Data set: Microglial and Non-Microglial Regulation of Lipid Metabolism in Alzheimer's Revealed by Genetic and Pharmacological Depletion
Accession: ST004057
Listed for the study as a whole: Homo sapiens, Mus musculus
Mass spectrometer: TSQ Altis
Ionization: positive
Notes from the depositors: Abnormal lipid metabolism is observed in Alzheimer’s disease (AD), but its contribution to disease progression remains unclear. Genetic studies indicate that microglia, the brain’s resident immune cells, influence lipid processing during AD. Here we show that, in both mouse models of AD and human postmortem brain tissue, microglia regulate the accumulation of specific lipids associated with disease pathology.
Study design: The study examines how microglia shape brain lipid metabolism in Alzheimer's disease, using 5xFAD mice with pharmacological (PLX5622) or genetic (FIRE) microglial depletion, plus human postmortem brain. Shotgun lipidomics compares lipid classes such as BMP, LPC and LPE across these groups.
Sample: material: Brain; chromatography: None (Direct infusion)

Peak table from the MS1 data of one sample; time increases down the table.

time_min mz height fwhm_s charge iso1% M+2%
0.72 961.5 4.9e5 7 - - -
0.72 906.7 4.9e5 10 - - -
0.72 583.8 4.7e5 4 - - -
0.73 848.5 8.4e5 317 - - -
0.73 727.7 6.4e5 14 - - -
0.73 623.4 5.6e5 21 - - -
0.73 717.1 5.4e5 16 - - -
0.74 959.4 6.8e5 7 - - -
0.74 827.5 5.2e5 30 - - -
0.74 715.7 5.0e5 5 - - -
0.74 558.2 4.7e5 4 - - -
0.74 977.6 5.3e5 258 - - -
0.74 976.4 5.1e5 21 - - -
0.74 883.5 5.1e5 12 - - -
0.75 675.4 1.1e6 9 - - -
0.75 642.3 5.6e5 13 - - -
0.75 757.9 5.5e5 4 - - -
0.75 752.2 5.4e5 5 - - -
0.75 881.7 5.4e5 20 - - -
0.75 882.6 5.2e5 288 - - -
0.75 967.6 5.1e5 10 - - -
0.75 638.3 4.7e5 268 - - -
0.76 592.3 6.7e5 41 - - -
0.76 585.8 5.2e5 5 - - -
0.77 808.8 6.6e5 10 - - -
0.77 856.5 6.3e5 275 - - -
0.77 590.2 5.3e5 4 - - -
0.77 857.2 4.6e5 11 - - -
0.78 595.8 1.6e6 5 - - -
0.78 597.3 1.0e6 39 - - -
0.78 833.4 9.3e5 262 - - -
0.78 746.5 7.7e5 266 - - -
0.78 779.9 6.0e5 3 - - -
0.78 593.4 5.5e5 5 - - -
0.78 852.6 4.7e5 11 - - -
0.78 578.9 4.6e5 8 - - -
0.79 543.4 2.3e6 50 - - -
0.79 743.5 7.5e5 293 - - -
0.79 605.5 6.6e5 4 - - -
0.79 748.5 5.3e5 17 - - -
